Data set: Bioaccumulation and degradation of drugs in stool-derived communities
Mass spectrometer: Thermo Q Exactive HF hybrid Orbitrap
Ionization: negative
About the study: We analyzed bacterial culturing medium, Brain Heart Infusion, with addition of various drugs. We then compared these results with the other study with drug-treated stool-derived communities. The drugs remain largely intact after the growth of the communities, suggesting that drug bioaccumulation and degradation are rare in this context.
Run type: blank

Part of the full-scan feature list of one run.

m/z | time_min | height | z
363.009 | 1.62 | 2.9e4 | -
320.999 | 1.62 | 2.6e4 | -
461.026 | 1.62 | 2.4e4 | -
68.996 | 1.62 | 2.3e4 | -
209.085 | 1.63 | 4.5e4 | -
419.016 | 1.63 | 3.7e4 | -
126.019 | 1.63 | 3.2e4 | -
234.158 | 1.63 | 2.5e4 | -
153.899 | 1.63 | 2.4e4 | -
261.018 | 1.63 | 2.2e4 | -
130.084 | 1.63 | 2.2e4 | -
91.019 | 1.63 | 8.4e4 | -
141.016 | 1.63 | 7.2e4 | -
196.022 | 1.63 | 3.5e4 | -
221.082 | 1.63 | 3.3e4 | -
255.087 | 1.63 | 2.8e4 | -
363.876 | 1.63 | 2.5e4 | -
451.022 | 1.63 | 2.5e4 | -
164.996 | 1.64 | 2.9e4 | -
92.025 | 1.64 | 2.9e4 | -
361.031 | 1.64 | 2.4e4 | -
337.012 | 1.65 | 5.1e4 | -
379.022 | 1.65 | 3.9e4 | -
351.045 | 1.65 | 3.2e4 | -
231.087 | 1.65 | 3.0e4 | -
169.087 | 1.65 | 2.9e4 | -
377.044 | 1.65 | 2.8e4 | -
295.041 | 1.65 | 3.3e4 | -
184.007 | 1.65 | 2.8e4 | -
155.874 | 1.65 | 2.6e4 | -
203.013 | 1.65 | 2.4e4 | -
373.032 | 1.65 | 2.2e4 | -
190.976 | 1.66 | 5.4e4 | -
192.932 | 1.66 | 4.0e4 | -
415.041 | 1.66 | 3.4e4 | -
341.025 | 1.66 | 3.3e4 | -
435.028 | 1.66 | 2.9e4 | -
330.958 | 1.66 | 2.6e4 | -
355.003 | 1.66 | 2.2e4 | -
431.052 | 1.66 | 2.1e4 | -
126.904 | 1.66 | 2.6e4 | -
142.981 | 1.66 | 2.4e4 | -
140.985 | 1.67 | 2.6e5 | -
124.954 | 1.67 | 2.9e4 | -
377.024 | 1.67 | 2.6e4 | -
189.040 | 1.67 | 9.9e4 | -
229.009 | 1.67 | 4.6e4 | -
224.908 | 1.67 | 4.3e4 | -
108.045 | 1.67 | 4.0e4 | -
357.055 | 1.67 | 3.4e4 | -
451.039 | 1.67 | 3.3e4 | -
135.031 | 1.67 | 2.9e4 | -
443.035 | 1.67 | 2.6e4 | -
306.058 | 1.67 | 2.4e4 | -
461.026 | 1.67 | 2.3e4 | -
275.906 | 1.68 | 5.5e4 | -
147.941 | 1.68 | 5.0e4 | -
254.976 | 1.68 | 3.2e4 | -
241.911 | 1.68 | 3.1e4 | -
187.002 | 1.68 | 2.8e4 | -
391.023 | 1.68 | 2.6e4 | -
375.845 | 1.68 | 2.6e4 | -
214.880 | 1.68 | 2.2e5 | -
137.024 | 1.68 | 6.9e4 | -
146.906 | 1.68 | 4.0e4 | -
433.048 | 1.68 | 3.7e4 | -
325.012 | 1.68 | 3.6e4 | -
289.886 | 1.68 | 3.4e4 | -
147.066 | 1.68 | 3.2e4 | -
334.997 | 1.68 | 3.2e4 | -
327.859 | 1.68 | 3.0e4 | -
159.085 | 1.68 | 3.0e4 | -
292.896 | 1.68 | 3.0e4 | -
333.001 | 1.68 | 2.7e4 | -
186.077 | 1.68 | 2.6e4 | -
465.038 | 1.68 | 2.6e4 | -
299.032 | 1.68 | 2.6e4 | -
409.013 | 1.68 | 2.6e4 | -
216.877 | 1.69 | 7.5e4 | -
267.874 | 1.69 | 3.6e4 | -
166.050 | 1.69 | 3.4e4 | -
357.000 | 1.69 | 3.4e4 | -
401.006 | 1.69 | 3.3e4 | -
201.124 | 1.69 | 3.2e4 | -
185.006 | 1.69 | 3.1e4 | -
68.984 | 1.69 | 3.0e4 | -
228.990 | 1.69 | 3.0e4 | -
495.029 | 1.69 | 2.7e4 | -
389.006 | 1.69 | 2.5e4 | -
265.877 | 1.69 | 8.5e4 | -
202.997 | 1.69 | 5.5e4 | -
383.034 | 1.69 | 3.7e4 | -
200.950 | 1.69 | 3.5e4 | -
238.995 | 1.69 | 3.3e4 | -
359.017 | 1.69 | 3.2e4 | -
243.006 | 1.69 | 3.1e4 | -
199.002 | 1.69 | 2.9e4 | -
158.846 | 1.69 | 2.9e4 | -
109.029 | 1.69 | 2.8e4 | -
389.026 | 1.69 | 2.7e4 | -
190.932 | 1.70 | 3.8e4 | -
419.033 | 1.70 | 3.7e4 | -
231.007 | 1.70 | 3.4e4 | -
196.022 | 1.70 | 3.1e4 | -
283.002 | 1.70 | 2.9e4 | -
377.007 | 1.70 | 2.9e4 | -
357.018 | 1.70 | 2.8e4 | -
192.023 | 1.70 | 2.8e4 | -
269.042 | 1.70 | 2.7e4 | -
241.899 | 1.70 | 3.6e4 | -
256.921 | 1.70 | 3.1e4 | -
202.928 | 1.71 | 2.2e4 | -
207.918 | 1.71 | 2.2e5 | -
307.856 | 1.71 | 5.2e4 | -
187.928 | 1.71 | 2.9e4 | -
329.006 | 1.71 | 2.8e4 | -
119.024 | 1.71 | 2.8e4 | -
234.158 | 1.71 | 2.6e4 | -
131.045 | 1.71 | 2.4e4 | -
212.916 | 1.72 | 4.1e4 | -
126.019 | 1.72 | 2.9e4 | -
235.020 | 1.72 | 2.8e4 | -
122.975 | 1.72 | 3.5e4 | -
88.008 | 1.72 | 3.5e4 | -
417.037 | 1.72 | 3.0e4 | -
437.024 | 1.72 | 2.8e4 | -
190.050 | 1.72 | 2.7e4 | -
411.046 | 1.72 | 2.4e4 | -
140.985 | 1.73 | 2.3e5 | -
312.095 | 1.73 | 7.7e4 | -
417.019 | 1.73 | 3.1e4 | -
98.955 | 1.73 | 3.1e4 | -
188.984 | 1.73 | 2.7e4 | -
142.978 | 1.73 | 5.9e4 | -
109.010 | 1.73 | 5.5e4 | -
103.919 | 1.73 | 5.3e4 | -
238.913 | 1.73 | 4.9e4 | -
126.030 | 1.73 | 2.5e4 | -
148.942 | 1.73 | 2.5e4 | -
479.035 | 1.73 | 2.1e4 | -
194.905 | 1.74 | 8.0e4 | -
94.980 | 1.74 | 6.1e4 | -
261.018 | 1.74 | 3.1e4 | -
146.024 | 1.74 | 2.9e4 | -
375.845 | 1.74 | 2.6e4 | -
184.007 | 1.74 | 2.6e4 | -
218.988 | 1.74 | 2.5e4 | -
127.003 | 1.74 | 2.5e4 | -
293.006 | 1.74 | 2.4e4 | -
121.040 | 1.74 | 2.1e4 | -
126.904 | 1.74 | 2.8e4 | -
477.038 | 1.74 | 2.7e4 | -
399.028 | 1.74 | 2.6e4 | -
100.953 | 1.75 | 3.6e4 | -
335.862 | 1.75 | 3.0e4 | -
157.050 | 1.75 | 2.5e4 | -
68.996 | 1.75 | 2.1e4 | -
124.954 | 1.75 | 3.1e4 | -
363.876 | 1.75 | 2.3e4 | -
174.048 | 1.75 | 1.2e5 | -
313.041 | 1.75 | 2.7e4 | -
293.025 | 1.75 | 2.6e4 | -
419.017 | 1.75 | 2.6e4 | -
337.862 | 1.75 | 2.6e4 | -
61.009 | 1.76 | 4.0e4 | -
102.933 | 1.76 | 2.4e4 | -
386.963 | 1.76 | 2.3e4 | -
119.053 | 1.76 | 2.2e4 | -
163.928 | 1.76 | 7.3e4 | -
241.033 | 1.76 | 5.0e4 | -
133.991 | 1.76 | 3.4e4 | -
379.023 | 1.76 | 3.2e4 | -
298.918 | 1.76 | 3.1e4 | -
397.014 | 1.76 | 2.8e4 | -
318.976 | 1.77 | 1.1e5 | -
112.989 | 1.77 | 7.1e4 | -
148.918 | 1.77 | 6.7e4 | -
105.016 | 1.77 | 4.3e4 | -
134.014 | 1.77 | 3.7e4 | -
351.028 | 1.77 | 3.3e4 | -
143.071 | 1.77 | 3.1e4 | -
401.025 | 1.77 | 3.1e4 | -
335.015 | 1.77 | 3.1e4 | -
185.002 | 1.77 | 3.0e4 | -
269.022 | 1.77 | 2.9e4 | -
157.069 | 1.77 | 2.9e4 | -
244.960 | 1.77 | 2.6e4 | -
377.044 | 1.77 | 2.2e4 | -
240.925 | 1.77 | 4.8e4 | -
225.016 | 1.77 | 2.6e4 | -
411.029 | 1.77 | 2.5e4 | -
112.964 | 1.77 | 1.6e5 | -
113.008 | 1.77 | 1.5e5 | -
250.884 | 1.77 | 3.2e4 | -
234.158 | 1.77 | 2.5e4 | -
141.030 | 1.78 | 3.9e4 | -
313.012 | 1.78 | 3.2e4 | -
98.906 | 1.78 | 2.9e4 | -
92.025 | 1.78 | 2.7e4 | -
429.020 | 1.78 | 2.5e4 | -
183.007 | 1.78 | 2.4e4 | -
433.048 | 1.78 | 2.4e4 | -
145.007 | 1.78 | 2.4e4 | -
309.020 | 1.78 | 4.2e4 | -
265.011 | 1.78 | 2.8e4 | -
393.019 | 1.78 | 2.6e4 | -
435.028 | 1.78 | 2.4e4 | -
137.986 | 1.79 | 4.5e4 | -
184.993 | 1.79 | 3.7e4 | -
156.030 | 1.79 | 2.9e4 | -
104.020 | 1.79 | 2.8e4 | -
383.034 | 1.79 | 2.6e4 | -
155.873 | 1.79 | 2.4e4 | -
278.188 | 1.79 | 2.2e4 | -
233.004 | 1.79 | 3.1e4 | -
145.941 | 1.80 | 1.1e5 | -
285.126 | 1.80 | 5.2e4 | -
242.907 | 1.80 | 4.6e4 | -
119.016 | 1.80 | 2.2e4 | -
246.955 | 1.80 | 2.2e4 | -
185.082 | 1.80 | 2.1e4 | -
294.831 | 1.80 | 2.9e4 | -
409.050 | 1.80 | 2.7e4 | -
89.925 | 1.80 | 2.6e4 | -
127.003 | 1.80 | 2.4e4 | -
151.051 | 1.80 | 2.3e4 | -
329.026 | 1.80 | 2.3e4 | -
137.990 | 1.81 | 3.7e4 | -
454.829 | 1.81 | 3.5e4 | -
337.862 | 1.81 | 3.2e4 | -
126.019 | 1.81 | 3.1e4 | -
176.038 | 1.81 | 2.9e4 | -
151.001 | 1.81 | 2.6e4 | -
126.030 | 1.81 | 2.3e4 | -
327.859 | 1.81 | 2.1e4 | -
307.020 | 1.81 | 2.1e4 | -
203.160 | 1.81 | 1.8e5 | -
335.891 | 1.81 | 1.4e5 | -
187.061 | 1.81 | 9.2e4 | -
190.879 | 1.81 | 5.8e4 | -
338.840 | 1.81 | 3.7e4 | -
482.790 | 1.81 | 3.6e4 | -
196.921 | 1.81 | 3.4e4 | -
321.872 | 1.81 | 3.4e4 | -
112.040 | 1.81 | 2.7e4 | -
68.984 | 1.81 | 2.7e4 | -
119.024 | 1.81 | 2.7e4 | -
109.029 | 1.81 | 2.4e4 | -
451.040 | 1.81 | 2.2e4 | -
72.008 | 1.81 | 2.1e4 | -
349.867 | 1.82 | 6.8e4 | -
387.843 | 1.82 | 6.5e4 | -
169.086 | 1.82 | 2.6e4 | -
189.931 | 1.82 | 1.7e5 | -
287.014 | 1.83 | 2.8e4 | -
187.042 | 1.83 | 3.1e4 | -
297.019 | 1.83 | 3.0e4 | -
403.831 | 1.83 | 3.0e4 | -
405.017 | 1.83 | 3.0e4 | -
395.015 | 1.83 | 2.6e4 | -
124.954 | 1.83 | 2.5e4 | -
334.864 | 1.84 | 4.2e4 | -
404.846 | 1.84 | 2.9e4 | -
357.018 | 1.84 | 2.7e4 | -
157.050 | 1.84 | 2.6e4 | -
139.986 | 1.84 | 2.6e4 | -
319.021 | 1.84 | 2.3e4 | -
250.942 | 1.84 | 2.2e4 | -
109.010 | 1.84 | 4.2e4 | -
145.086 | 1.84 | 2.5e4 | -
325.031 | 1.84 | 2.4e4 | -
384.846 | 1.85 | 8.3e4 | -
260.970 | 1.85 | 6.0e4 | -
123.019 | 1.85 | 2.7e4 | -
163.014 | 1.85 | 2.5e4 | -
281.005 | 1.85 | 2.4e4 | -
267.874 | 1.85 | 2.4e4 | -
291.029 | 1.85 | 3.4e4 | -
105.018 | 1.85 | 3.3e4 | -
379.040 | 1.85 | 2.9e4 | -
99.044 | 1.86 | 5.4e4 | -
235.003 | 1.86 | 3.8e4 | -
181.011 | 1.86 | 2.6e4 | -
334.997 | 1.86 | 2.5e4 | -
196.022 | 1.86 | 2.5e4 | -
77.004 | 1.86 | 2.4e4 | -
367.022 | 1.86 | 2.4e4 | -
435.028 | 1.86 | 2.2e4 | -
303.008 | 1.86 | 3.5e4 | -
315.010 | 1.86 | 2.6e4 | -
342.836 | 1.86 | 3.2e4 | -
256.921 | 1.86 | 3.0e4 | -
102.933 | 1.86 | 2.8e4 | -
419.016 | 1.86 | 2.4e4 | -
265.148 | 1.86 | 2.4e4 | -
340.836 | 1.87 | 2.4e5 | -
388.842 | 1.87 | 1.1e5 | -
128.009 | 1.87 | 9.0e4 | -
162.048 | 1.87 | 7.9e4 | -
94.980 | 1.87 | 6.4e4 | -
190.932 | 1.87 | 5.4e4 | -
502.761 | 1.87 | 3.9e4 | -
148.942 | 1.87 | 2.5e4 | -
169.086 | 1.87 | 2.4e4 | -
137.024 | 1.87 | 6.5e4 | -
222.983 | 1.87 | 3.6e4 | -
447.028 | 1.87 | 2.8e4 | -
229.010 | 1.87 | 2.7e4 | -
267.026 | 1.87 | 2.4e4 | -
357.826 | 1.87 | 2.3e4 | -
88.008 | 1.87 | 2.3e4 | -
186.113 | 1.87 | 2.3e4 | -
486.766 | 1.88 | 5.8e4 | -
150.915 | 1.88 | 3.4e4 | -
101.933 | 1.88 | 2.8e4 | -
365.007 | 1.88 | 2.6e4 | -
317.043 | 1.88 | 2.4e4 | -
336.859 | 1.88 | 2.6e5 | -
358.846 | 1.88 | 5.7e4 | -
265.031 | 1.88 | 3.1e4 | -
307.020 | 1.88 | 2.9e4 | -
188.861 | 1.88 | 2.7e4 | -
241.910 | 1.89 | 4.8e4 | -
308.864 | 1.89 | 4.1e4 | -
173.104 | 1.89 | 4.0e4 | -
305.005 | 1.89 | 2.8e4 | -
250.942 | 1.89 | 2.5e4 | -
157.011 | 1.89 | 3.4e4 | -
151.051 | 1.89 | 3.0e4 | -
74.024 | 1.89 | 2.4e4 | -
372.808 | 1.89 | 2.2e4 | -
338.859 | 1.90 | 6.7e4 | -
345.038 | 1.90 | 3.5e4 | -
313.012 | 1.90 | 2.3e4 | -
357.000 | 1.90 | 2.1e4 | -
260.916 | 1.90 | 4.6e4 | -
337.861 | 1.90 | 2.6e4 | -
191.928 | 1.90 | 5.0e4 | -
146.970 | 1.90 | 3.8e4 | -
329.006 | 1.90 | 2.4e4 | -
112.040 | 1.90 | 2.2e4 | -
140.996 | 1.90 | 2.2e4 | -
293.025 | 1.90 | 2.2e4 | -
72.992 | 1.91 | 9.5e4 | -
217.013 | 1.91 | 4.2e4 | -
379.023 | 1.91 | 2.8e4 | -
319.022 | 1.91 | 2.7e4 | -
104.953 | 1.91 | 2.1e4 | -
88.987 | 1.91 | 2.9e4 | -
119.024 | 1.91 | 2.7e4 | -
433.048 | 1.91 | 2.6e4 | -
185.002 | 1.91 | 2.5e4 | -
177.062 | 1.92 | 1.9e5 | -
157.036 | 1.92 | 4.8e4 | -
190.993 | 1.92 | 2.8e4 | -
340.854 | 1.92 | 2.7e4 | -
269.042 | 1.92 | 2.5e4 | -
159.029 | 1.92 | 2.5e4 | -
369.000 | 1.92 | 2.2e4 | -
145.930 | 1.92 | 2.2e4 | -
311.104 | 1.92 | 6.7e4 | -
151.025 | 1.92 | 4.5e4 | -
245.050 | 1.92 | 3.7e4 | -
401.042 | 1.92 | 2.9e4 | -
417.037 | 1.92 | 2.7e4 | -
289.937 | 1.93 | 3.1e4 | -
405.018 | 1.93 | 2.4e4 | -
385.845 | 1.93 | 6.0e4 | -
190.977 | 1.93 | 5.2e4 | -
269.022 | 1.93 | 2.4e4 | -
185.006 | 1.93 | 2.2e4 | -
401.026 | 1.93 | 2.2e4 | -
248.080 | 1.94 | 1.3e5 | 2
497.168 | 1.94 | 8.1e4 | 1
326.830 | 1.94 | 5.5e4 | -
555.221 | 1.94 | 5.1e4 | -
227.104 | 1.94 | 3.4e4 | -
488.766 | 1.94 | 3.1e4 | -
391.023 | 1.94 | 2.6e4 | -
143.071 | 1.94 | 2.5e4 | -
154.050 | 1.94 | 2.1e4 | -
105.018 | 1.94 | 3.5e4 | -
119.016 | 1.94 | 3.3e4 | -
124.954 | 1.94 | 3.1e4 | -
90.999 | 1.94 | 2.9e4 | -
240.104 | 1.94 | 2.7e4 | -
283.001 | 1.94 | 2.5e4 | -
98.955 | 1.94 | 2.5e4 | -
90.987 | 1.95 | 8.4e4 | -
94.029 | 1.95 | 4.6e4 | -
164.035 | 1.95 | 3.0e4 | -
427.041 | 1.95 | 2.9e4 | -
303.008 | 1.95 | 2.8e4 | -
89.925 | 1.95 | 2.5e4 | -
109.029 | 1.95 | 2.5e4 | -
164.016 | 1.95 | 2.4e4 | -
234.034 | 1.95 | 3.8e4 | -
385.031 | 1.95 | 3.2e4 | -
186.077 | 1.95 | 2.7e4 | -
188.941 | 1.95 | 2.4e4 | -
